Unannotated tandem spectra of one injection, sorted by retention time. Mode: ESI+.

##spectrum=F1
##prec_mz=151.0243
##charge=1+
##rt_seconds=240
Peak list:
67.0549,0.34;79.0547,0.29;81.0706,0.58;81.9857,0.24;93.0549,0.33;95.0494,0.31;
95.0865,0.48;105.0702,0.64;107.0860,0.38;109.0652,0.77;109.1018,0.38;123.0806,0.56;
133.1021,0.29;151.0243,1.00

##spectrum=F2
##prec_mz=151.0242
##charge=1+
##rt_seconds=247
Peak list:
67.0548,0.39;69.0902,0.21;81.0703,0.49;84.0316,0.23;93.0699,0.34;95.0493,0.31;
95.0860,0.62;105.0704,0.51;107.0862,0.30;109.0654,0.81;109.1009,0.32;123.0810,0.71;
128.0198,0.35;151.0245,1.00

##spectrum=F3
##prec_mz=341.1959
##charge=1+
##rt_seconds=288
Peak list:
67.0547,0.14;69.0341,0.15;73.0472,0.17;79.0547,0.23;81.0704,0.27;83.0495,0.15;
93.0705,0.30;95.0495,0.27;95.0858,0.27;97.0649,0.15;105.0701,0.23;107.0495,0.18;
107.0856,0.18;109.0649,0.28;111.0806,0.18;117.0703,0.16;119.0861,0.32;121.0652,0.30;
123.0808,0.26;125.0598,0.16;127.0756,0.14;131.0856,0.15;135.0805,0.23;137.0595,0.14;
137.0959,0.15;139.0754,0.17;147.0804,0.15;149.0963,0.18;151.0752,0.17;153.0909,0.17;
161.0960,0.17;269.1530,0.17;287.1641,0.22;305.1734,0.17;323.1837,0.14;341.1931,1.00

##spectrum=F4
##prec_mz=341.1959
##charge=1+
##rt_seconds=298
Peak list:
69.0342,0.08;69.0708,0.06;73.0474,0.07;79.0549,0.10;81.0704,0.13;83.0499,0.07;
91.0578,0.12;93.0704,0.15;95.0498,0.11;95.0862,0.09;97.0652,0.10;105.0703,0.14;
107.0860,0.09;109.0652,0.10;111.0442,0.09;111.0811,0.09;119.0860,0.09;121.0648,0.11;
123.0808,0.11;125.0601,0.09;127.0755,0.06;131.0857,0.08;133.1015,0.08;135.0806,0.12;
137.0966,0.07;139.0756,0.12;147.0807,0.08;149.0961,0.08;151.0749,0.06;157.1011,0.07;
161.0963,0.06;191.1059,0.06;295.1404,0.07;305.1748,0.08;323.1832,0.19;341.1941,1.00

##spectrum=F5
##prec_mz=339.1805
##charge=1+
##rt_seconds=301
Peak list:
57.0343,0.07;69.0340,0.10;71.0498,0.06;79.0548,0.07;81.0341,0.06;83.0500,0.07;
91.0549,0.07;93.0701,0.15;95.0494,0.10;97.0652,0.09;105.0700,0.09;107.0493,0.06;
109.0650,0.15;113.0600,0.06;119.0862,0.11;121.0649,0.10;123.0804,0.12;131.0860,0.06;
135.0804,0.08;137.0598,0.10;139.0752,0.07;149.0962,0.08;151.0753,0.07;153.0898,0.07;
155.0709,0.07;161.0962,0.11;167.0704,0.06;175.1113,0.08;218.2285,0.16;243.1382,0.06;
257.1530,0.08;261.1479,0.06;285.1487,0.08;303.1590,0.11;321.1677,0.15;339.1773,1.00

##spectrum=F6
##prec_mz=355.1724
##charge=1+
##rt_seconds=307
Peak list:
69.0079,0.02;73.0474,0.24;91.0579,0.47;134.9016,0.02;268.9769,0.05;285.0094,0.32;
303.3125,0.05;319.1506,0.08;337.1612,0.59;337.2005,0.05;341.8923,0.02;355.1715,1.00

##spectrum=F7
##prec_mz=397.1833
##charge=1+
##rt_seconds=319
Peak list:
215.8003,0.04;251.1100,0.04;303.3227,0.11;337.7149,0.04;353.1963,0.04;379.1724,0.31;
397.1824,1.00

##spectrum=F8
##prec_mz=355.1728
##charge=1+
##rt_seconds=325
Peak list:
73.0474,0.38;82.9107,0.03;91.0578,0.71;93.0706,0.03;122.9437,0.03;218.2206,0.15;
266.9999,0.04;268.9779,0.12;285.0096,0.48;303.0207,0.03;319.1522,0.07;321.0876,0.04;
337.1141,0.05;337.1611,0.65;337.2009,0.06;355.1712,1.00

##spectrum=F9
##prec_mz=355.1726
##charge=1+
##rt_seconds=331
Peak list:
73.0475,0.51;75.0269,0.04;79.0554,0.05;91.0578,0.97;216.9066,0.24;238.2442,0.04;
268.9800,0.07;285.0096,0.56;303.0216,0.04;303.3166,0.04;311.1846,0.04;319.1513,0.06;
337.1180,0.07;337.1619,0.76;337.2002,0.07;355.1689,1.00

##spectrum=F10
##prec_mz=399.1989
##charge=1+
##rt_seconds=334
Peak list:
219.2618,0.21;381.1884,0.31;399.1982,1.00

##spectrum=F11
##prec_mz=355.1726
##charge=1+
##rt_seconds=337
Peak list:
73.0474,0.56;81.0707,0.05;91.0579,1.00;95.0865,0.05;117.8406,0.06;153.1278,0.06;
194.8365,0.05;203.2505,0.05;224.2073,0.06;268.9782,0.08;285.0096,0.72;303.0217,0.05;
319.0975,0.06;319.1498,0.11;337.1608,0.58;337.1994,0.09;355.1687,0.79

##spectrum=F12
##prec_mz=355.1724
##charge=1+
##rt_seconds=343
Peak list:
65.8858,0.04;73.0474,0.55;91.0578,1.00;116.8804,0.05;126.9525,0.06;219.0966,0.17;
268.9781,0.14;285.0096,0.67;303.3170,0.08;319.1499,0.05;337.1106,0.12;337.1609,0.53;
337.2005,0.10;355.1678,0.48

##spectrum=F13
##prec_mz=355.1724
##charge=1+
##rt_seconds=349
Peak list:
69.9471,0.05;73.0474,0.58;89.0010,0.04;91.0578,1.00;159.9472,0.04;247.7513,0.05;
253.1030,0.07;268.9789,0.10;285.0094,0.56;303.3244,0.05;319.0973,0.05;319.1526,0.07;
337.1139,0.09;337.1611,0.51;337.2006,0.09;355.1682,0.56

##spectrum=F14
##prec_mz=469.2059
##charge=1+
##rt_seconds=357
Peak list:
58.0216,0.06;212.0238,0.06;232.9402,0.06;253.0952,0.07;280.1049,0.23;281.0875,0.10;
303.3405,0.08;366.1782,0.34;394.1715,0.16;469.2061,1.00

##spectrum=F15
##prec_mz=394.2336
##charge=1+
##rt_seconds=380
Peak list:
57.0705,0.10;74.0970,1.00;257.1284,0.12;258.1133,0.06;286.1064,0.03;303.1337,0.10;
304.1176,0.18

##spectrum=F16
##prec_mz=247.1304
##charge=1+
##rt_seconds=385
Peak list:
55.0548,0.05;56.0350,0.03;79.0547,0.04;81.0704,0.12;91.0548,0.07;93.0701,0.05;
95.0491,0.04;95.0859,0.06;97.0650,0.05;105.0703,0.10;107.0860,0.08;117.0697,0.05;
119.0858,0.09;121.0648,0.04;121.1013,0.08;123.0806,0.06;131.0855,0.10;133.1010,0.06;
143.0859,0.06;145.1003,0.09;155.0859,0.04;159.1165,0.10;163.1118,0.05;171.1176,0.05;
173.1317,0.05;185.1315,0.04;187.1482,0.10;189.1271,0.06;201.1642,0.06;211.1480,0.04;
229.1584,0.10;232.2269,0.04;247.1306,1.00

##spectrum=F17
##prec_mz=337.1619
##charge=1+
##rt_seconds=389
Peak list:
55.9705,0.04;167.0648,0.04;211.8194,0.04;263.7425,0.04;293.1725,0.40;303.3345,0.17;
337.1613,1.00

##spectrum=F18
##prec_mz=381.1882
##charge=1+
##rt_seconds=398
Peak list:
199.0043,0.05;218.8667,0.07;218.8908,0.11;363.1780,0.17;381.1879,1.00

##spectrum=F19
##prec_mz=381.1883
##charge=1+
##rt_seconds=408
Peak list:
150.1412,0.05;208.2479,0.05;303.3264,0.16;363.1765,0.22;381.1868,1.00

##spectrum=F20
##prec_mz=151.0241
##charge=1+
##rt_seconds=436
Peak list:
67.0548,0.44;79.0548,0.26;81.0706,0.70;86.9931,0.28;91.0549,0.36;93.0704,0.45;
95.0497,0.24;95.0861,0.63;105.0700,0.60;107.0857,0.49;109.0652,0.49;109.1015,0.44;
123.0808,0.84;123.1168,0.27;128.0197,0.34;133.1017,0.43;151.0244,1.00

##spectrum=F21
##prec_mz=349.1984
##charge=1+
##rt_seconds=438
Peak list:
51.0125,0.05;93.0703,0.07;107.0858,0.08;185.0361,0.05;220.1383,0.16;281.0850,0.08;
331.1380,0.08;331.1846,0.14;349.1969,1.00

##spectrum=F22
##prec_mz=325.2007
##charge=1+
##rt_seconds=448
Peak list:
55.0550,0.08;67.0547,0.08;69.0705,0.08;71.0499,0.07;79.0550,0.10;81.0702,0.10;
83.0497,0.08;84.0810,0.08;85.0650,0.06;91.0545,0.07;93.0705,0.14;95.0860,0.09;
107.0858,0.10;109.0651,0.08;109.1013,0.05;111.0808,0.15;119.0855,0.08;121.1014,0.07;
123.0805,0.08;133.1017,0.06;137.0963,0.06;139.0758,0.07;145.1006,0.07;147.1162,0.07;
149.0969,0.06;151.1111,0.05;159.1173,0.06;163.1126,0.06;169.1011,0.07;187.1118,0.07;
220.7421,0.06;220.7636,0.10;271.1661,0.08;289.1798,0.12;307.1891,0.09;325.1981,1.00

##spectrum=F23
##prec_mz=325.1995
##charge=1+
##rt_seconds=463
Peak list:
52.9763,0.05;55.0186,0.09;60.9007,0.06;67.0551,0.11;69.0705,0.08;71.0498,0.10;
79.0550,0.07;81.0704,0.14;83.0501,0.08;84.0812,0.07;91.0547,0.07;93.0705,0.13;
95.0862,0.13;105.0698,0.07;107.0494,0.06;107.0863,0.07;111.0808,0.18;117.0698,0.06;
119.0854,0.06;121.1012,0.07;123.0816,0.09;125.0962,0.10;133.1017,0.07;135.0812,0.08;
139.0753,0.07;149.0967,0.06;163.1116,0.08;187.1127,0.06;289.1805,0.08;307.1904,0.10;
325.1982,1.00

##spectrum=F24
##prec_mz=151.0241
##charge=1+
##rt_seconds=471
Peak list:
67.0552,0.46;81.0704,1.00;93.0704,0.38;95.0496,0.37;95.0862,0.91;100.0249,0.42;
105.0705,0.80;107.0857,0.42;109.0654,0.78;109.1017,0.43;123.0810,0.54;133.1011,0.44;
151.0247,0.98

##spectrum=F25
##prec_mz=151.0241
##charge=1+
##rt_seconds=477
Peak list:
67.0548,0.44;79.0547,0.29;81.0703,1.00;93.0701,0.34;95.0493,0.37;95.0860,0.35;
100.0248,0.25;105.0703,0.66;109.0647,0.64;109.1011,0.51;123.0804,0.63;123.1167,0.28;
128.0191,0.33;133.1016,0.35;151.0241,0.77

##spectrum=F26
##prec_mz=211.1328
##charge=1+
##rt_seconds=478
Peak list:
55.0549,0.09;67.0550,0.11;69.0705,0.07;71.0498,0.20;79.0545,0.08;81.0340,0.28;
81.0706,0.12;83.0496,0.13;83.0859,0.11;91.0547,0.07;93.0706,0.06;95.0497,0.07;
95.0860,0.11;97.0651,0.06;105.0704,0.08;107.0861,0.09;109.0652,0.06;109.1015,0.13;
111.0442,0.21;111.0806,0.05;113.0600,0.06;119.0861,0.09;121.1015,0.05;123.0806,1.00;
125.0962,0.14;133.1015,0.08;135.1169,0.06;137.0960,0.07;141.0912,0.06;147.1171,0.08;
151.1122,0.12;153.0910,0.87;165.1278,0.15;175.1476,0.06;193.1232,0.18;211.1316,0.65

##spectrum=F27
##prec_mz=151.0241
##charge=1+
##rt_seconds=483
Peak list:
67.0549,0.53;81.0705,0.75;95.0495,0.49;95.0859,0.83;105.0703,0.71;107.0857,0.37;
109.0651,0.83;109.1018,0.36;123.0807,0.63;123.1174,0.27;128.0197,0.38;133.1017,0.36;
146.0313,0.31;151.0239,1.00

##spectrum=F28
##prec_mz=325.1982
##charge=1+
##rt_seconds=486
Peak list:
68.8818,0.05;81.0708,0.09;84.0812,0.12;123.0806,0.15;145.1003,0.05;219.1923,0.15;
219.2168,0.11;225.1643,0.05;307.1562,0.09;307.1905,0.08;325.1985,1.00

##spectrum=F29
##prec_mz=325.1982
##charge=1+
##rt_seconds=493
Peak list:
64.9222,0.06;84.0812,0.12;95.0861,0.11;109.1018,0.06;123.0807,0.11;127.1241,0.07;
161.0971,0.06;190.9091,0.05;221.9563,0.12;307.1891,0.13;310.7735,0.05;325.1987,1.00

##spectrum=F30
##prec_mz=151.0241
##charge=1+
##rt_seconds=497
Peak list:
67.0547,0.75;81.0703,0.64;91.0544,0.56;93.0701,0.43;95.0495,0.43;95.0859,1.00;
105.0702,0.57;107.0858,0.46;109.0654,0.53;109.1015,0.56;123.0805,0.37;125.0557,0.27;
128.0193,0.39;133.1014,0.64;151.0242,0.92

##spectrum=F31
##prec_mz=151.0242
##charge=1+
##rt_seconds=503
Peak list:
67.0549,0.63;81.0340,0.39;81.0703,0.63;93.0703,0.47;95.0493,0.60;95.0860,1.00;
105.0703,0.92;107.0852,0.32;109.0652,0.52;109.1012,0.54;123.0803,0.55;128.0200,0.53;
133.1006,0.35;151.0244,0.88

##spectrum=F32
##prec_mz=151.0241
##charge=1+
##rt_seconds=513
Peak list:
67.0548,0.85;79.0547,0.31;81.0704,0.89;91.0545,0.54;93.0702,0.57;95.0499,0.45;
95.0860,0.72;100.0246,0.28;105.0703,1.00;107.0857,0.97;109.0655,0.72;109.1018,0.45;
123.0802,0.55;123.1179,0.26;128.0192,0.38;133.1011,0.78;151.0243,0.56

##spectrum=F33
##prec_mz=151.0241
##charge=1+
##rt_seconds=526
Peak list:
51.0657,0.27;67.0548,0.96;77.8887,0.30;81.0340,0.37;81.0702,0.94;91.0543,0.44;
95.0491,0.49;95.0857,1.00;105.0699,0.88;107.0854,0.63;109.0649,0.54;109.1017,0.47;
123.0805,0.47;123.1173,0.51;128.0193,0.36;133.1015,0.83;151.0240,0.56

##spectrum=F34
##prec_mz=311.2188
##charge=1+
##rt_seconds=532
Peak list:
67.0547,0.10;69.0705,0.08;71.0497,0.08;81.0703,0.14;83.0861,0.10;93.0704,0.09;
95.0858,0.10;97.0654,0.08;105.0709,0.08;107.0855,0.07;111.0808,0.07;123.0800,0.06;
131.0859,0.05;133.1009,0.07;135.1164,0.06;147.1171,0.06;177.1271,0.05;232.0419,0.05;
275.2006,0.08;311.2188,1.00

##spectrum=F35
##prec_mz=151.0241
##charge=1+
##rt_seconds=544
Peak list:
67.0548,0.51;81.0702,1.00;91.0545,0.41;93.0702,0.29;95.0494,0.29;95.0860,0.68;
100.0247,0.31;105.0700,0.59;107.0861,0.44;109.0651,0.56;109.1016,0.26;123.0805,0.63;
128.0195,0.63;133.1012,0.51;151.0248,0.68

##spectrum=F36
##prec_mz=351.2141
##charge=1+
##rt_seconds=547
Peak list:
84.0816,0.11;162.9915,0.06;220.2728,0.19;351.2142,1.00

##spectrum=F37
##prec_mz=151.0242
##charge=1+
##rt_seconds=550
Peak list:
67.0549,0.78;81.0703,0.71;91.0544,0.40;95.0859,0.92;100.0248,0.62;101.9890,0.34;
105.0702,0.53;107.0860,0.37;109.0655,0.64;109.1013,0.39;123.0804,0.70;123.1168,0.46;
128.0191,0.72;133.1009,0.55;146.0303,0.43;151.0247,1.00

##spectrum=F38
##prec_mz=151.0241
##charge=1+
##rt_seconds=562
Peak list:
67.0548,0.56;79.0225,0.25;81.0702,0.97;93.0706,0.27;95.0856,0.63;105.0702,0.41;
107.0858,0.45;109.0649,0.63;109.1014,0.57;123.0804,0.45;128.0190,0.51;133.1007,0.31;
151.0235,1.00

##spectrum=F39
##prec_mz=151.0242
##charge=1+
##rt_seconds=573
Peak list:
50.0279,0.25;67.0549,0.77;81.0706,0.58;91.0546,0.58;93.0707,0.56;95.0859,0.71;
105.0701,0.73;107.0862,0.70;109.0652,0.52;123.0809,0.46;128.0195,0.67;133.1011,0.43;
151.0246,1.00

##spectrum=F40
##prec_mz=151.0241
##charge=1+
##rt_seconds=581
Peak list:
67.0547,0.26;81.0702,0.91;93.0703,0.29;95.0856,1.00;105.0704,0.54;109.0651,0.61;
109.1010,0.49;123.0806,0.32;128.0193,0.40;133.1010,0.40;151.0237,0.73

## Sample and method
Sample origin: Nostoc sp. PCC 7120
Mass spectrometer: Q Exactive HF
Study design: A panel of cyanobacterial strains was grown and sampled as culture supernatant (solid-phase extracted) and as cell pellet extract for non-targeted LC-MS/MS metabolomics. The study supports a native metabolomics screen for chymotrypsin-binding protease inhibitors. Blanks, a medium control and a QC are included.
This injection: material: culture supernatant (SPE); method: C18 reverse phase, positive ESI, Q Exactive HF; extract: solid-phase extraction of supernatant
Study: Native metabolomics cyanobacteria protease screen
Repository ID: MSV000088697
